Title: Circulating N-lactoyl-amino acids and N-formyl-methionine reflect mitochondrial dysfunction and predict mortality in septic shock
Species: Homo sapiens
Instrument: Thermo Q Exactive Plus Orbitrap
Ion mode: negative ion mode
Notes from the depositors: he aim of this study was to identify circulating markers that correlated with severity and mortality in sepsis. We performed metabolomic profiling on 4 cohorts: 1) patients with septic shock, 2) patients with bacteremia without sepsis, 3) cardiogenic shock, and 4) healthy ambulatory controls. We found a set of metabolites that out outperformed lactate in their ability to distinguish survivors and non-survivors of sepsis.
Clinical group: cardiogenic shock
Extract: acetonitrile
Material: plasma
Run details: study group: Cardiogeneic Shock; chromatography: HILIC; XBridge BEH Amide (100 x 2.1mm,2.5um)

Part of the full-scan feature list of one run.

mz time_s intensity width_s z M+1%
291.084 202 9.1e4 7 - -
277.090 202 9.0e4 8 - -
509.276 202 8.9e4 12 - -
123.045 202 8.7e4 16 - -
293.109 202 8.5e4 13 - -
387.166 202 7.2e4 12 - -
241.132 202 7.0e4 9 - -
198.077 202 6.8e4 13 - -
443.257 202 6.7e4 9 - -
246.114 202 6.3e4 7 - -
185.022 203 6.0e5 11 - -
208.935 203 5.7e5 11 - -
346.093 203 4.9e5 7 1 18
310.116 203 4.5e5 8 - -
252.942 203 3.5e5 19 - -
367.055 203 2.7e5 9 - -
187.019 203 2.3e5 9 - -
162.042 203 2.3e5 7 - -
210.932 203 2.0e5 11 - -
276.978 203 1.7e5 8 - -
312.909 203 1.6e5 20 1 24
326.088 203 1.3e5 7 - -
369.052 203 1.2e5 7 - -
343.995 203 1.1e5 14 - -
253.019 203 1.1e5 11 - -
386.065 203 8.3e4 11 - -
284.049 203 7.6e4 8 - -
196.048 203 7.0e4 8 - -
412.217 203 6.4e4 9 - -
94.030 203 6.2e4 15 - -
541.009 203 4.8e4 13 - -
330.919 204 3.5e5 12 1 22
276.055 204 2.4e5 9 - -
254.939 204 1.2e5 26 - -
331.078 204 9.4e4 8 - -
234.931 204 8.8e4 19 - -
70.265 204 8.3e4 7 - -
172.958 204 8.2e4 20 - -
329.923 204 8.0e4 12 - -
209.934 204 7.5e4 8 - -
257.925 204 6.0e4 17 - -
325.062 204 5.6e4 6 - -
200.986 204 5.2e4 13 - -
200.951 204 5.0e4 18 - -
305.099 206 1.4e5 8 - -
385.029 206 1.4e5 7 - -
281.213 206 1.2e5 8 - -
337.168 206 7.8e4 6 - -
158.034 206 7.6e4 8 - -
583.257 206 5.6e4 8 - -
387.025 206 4.8e4 5 - -
114.031 207 5.3e5 8 - -
193.013 207 3.8e5 10 - -
97.005 207 3.1e5 8 - -
258.921 207 2.2e5 19 - -
195.011 207 1.2e5 8 - -
158.119 207 6.1e4 8 - -
137.036 208 3.6e5 11 - -
232.925 208 5.8e4 16 - -
222.114 208 4.6e4 12 - -
248.024 209 1.8e5 11 - -
293.055 209 1.3e5 10 - -
199.954 209 8.1e4 23 - -
140.010 209 5.4e4 8 - -
295.052 209 4.8e4 6 - -
198.954 210 6.4e5 22 - -
259.921 210 4.6e4 14 - -
599.321 212 1.3e5 6 - -
276.932 212 8.6e4 19 - -
336.662 212 6.6e4 21 - -
411.108 212 6.0e4 8 - -
164.836 213 4.0e5 4 - -
597.305 213 1.2e5 6 - -
595.289 214 3.1e5 6 1 31
239.060 214 6.0e4 11 - -
152.058 214 5.3e4 8 - -
124.063 214 5.0e4 6 - -
318.989 214 4.5e4 6 - -
195.811 215 9.3e5 5 - -
199.805 215 5.3e5 5 - -
158.847 215 3.0e5 5 - -
336.160 215 1.6e5 12 - -
201.802 215 1.3e5 4 - -
332.077 215 1.1e5 8 - -
355.143 215 1.1e5 6 - -
278.055 215 7.7e4 8 - -
296.100 215 5.0e4 12 - -
262.621 216 6.8e5 6 2 32
505.033 216 5.9e5 6 1 23
587.288 216 2.6e5 7 1 31
526.248 216 2.2e5 6 1 31
216.030 216 1.0e5 8 - -
232.976 216 6.3e4 5 - -
277.145 216 5.5e4 5 - -
317.668 216 5.5e4 6 - -
118.970 216 4.7e4 33 - -
264.626 218 2.9e5 6 2 30
197.958 218 1.7e5 23 - -
293.066 218 1.4e5 8 - -
268.065 218 8.4e4 6 - -
217.062 218 7.5e4 5 - -
304.660 218 6.3e4 6 - -
386.149 218 4.3e4 5 - -
139.985 219 4.9e5 10 - -
296.617 219 4.3e5 7 2 29
142.973 219 4.0e5 22 - -
140.976 219 3.6e5 22 - -
87.973 219 3.3e5 22 - -
252.088 219 2.7e5 7 - -
350.089 219 2.4e5 6 1 16
277.096 219 2.3e5 8 - -
89.970 219 2.2e5 22 - -
167.035 219 2.2e5 13 - -
195.976 219 2.0e5 19 - -
242.117 219 1.8e5 6 - -
462.177 219 1.7e5 8 1 27
516.098 219 1.6e5 5 - -
335.102 219 1.1e5 10 - -
550.246 219 1.1e5 5 - -
197.130 219 8.5e4 5 - -
281.617 219 7.6e4 5 - -
279.093 219 7.1e4 5 - -
108.920 219 6.8e4 19 - -
106.923 219 6.6e4 20 - -
91.967 219 4.9e4 14 - -
594.241 219 4.6e4 5 - -
323.668 219 4.3e4 7 - -
264.101 220 3.7e5 6 - -
127.051 220 3.6e5 6 - -
317.151 220 2.7e5 6 - -
611.380 220 2.5e5 10 1 34
193.979 220 1.3e5 23 - -
335.135 220 1.3e5 11 - -
125.946 220 1.3e5 22 - -
168.030 220 8.0e4 5 - -
305.009 220 6.7e4 12 - -
310.660 220 6.1e4 8 - -
836.007 220 5.5e4 12 - -
175.098 221 8.8e5 6 - -
102.020 221 8.7e5 12 1 7
257.176 221 7.2e5 6 1 15
297.062 221 6.8e5 8 - -
126.031 221 6.2e5 16 1 6
72.943 221 6.1e5 20 - -
70.946 221 5.9e5 23 - -
117.019 221 4.9e5 17 - -
128.035 221 4.3e5 11 - -
131.035 221 4.0e5 19 - -
77.016 221 2.5e5 19 - -
164.072 221 1.6e5 5 - -
288.779 221 1.5e5 12 - -
74.940 221 1.5e5 20 - -
429.241 221 1.5e5 6 - -
342.084 221 1.3e5 4 - -
123.949 221 1.2e5 20 - -
283.119 221 1.0e5 5 - -
123.049 221 8.4e4 10 - -
108.030 221 8.1e4 12 - -
136.010 221 6.6e4 5 - -
158.082 222 6.7e5 6 - -
222.077 222 6.0e5 5 1 15
143.035 222 5.5e5 6 - -
311.071 222 5.1e5 6 - -
78.986 222 4.9e5 5 - -
283.083 222 4.7e5 7 - -
144.067 222 4.4e5 6 - -
116.035 222 4.2e5 12 - -
112.999 222 4.1e5 13 - -
182.028 222 3.7e5 6 - -
173.082 222 3.2e5 7 - -
337.168 222 2.9e5 6 2 47
145.051 222 2.7e5 16 - -
481.245 222 2.6e5 6 - -
103.005 222 2.5e5 4 - -
240.984 222 2.0e5 5 - -
201.113 222 1.9e5 6 - -
119.045 222 1.8e5 11 - -
197.068 222 1.8e5 11 - -
163.044 222 1.5e5 5 - -
105.019 222 1.4e5 13 - -
159.066 222 1.4e5 12 - -
627.296 222 1.4e5 8 - -
187.098 222 1.4e5 12 - -
167.066 222 1.3e5 11 - -
273.008 222 1.1e5 7 - -
317.115 222 1.1e5 7 - -
112.015 222 1.1e5 25 - -
99.926 222 1.1e5 27 - -
361.151 222 1.0e5 13 - -
357.083 222 1.0e5 14 - -
144.992 222 8.4e4 12 - -
185.082 222 8.2e4 10 - -
279.233 222 7.6e4 18 - -
221.111 224 8.8e5 5 - -
159.030 224 8.5e5 6 - -
237.025 224 8.3e5 5 - -
251.129 224 8.2e5 6 1 14
275.095 224 7.5e5 6 - -
295.051 224 7.2e5 10 1 9
106.981 224 7.0e5 5 - -
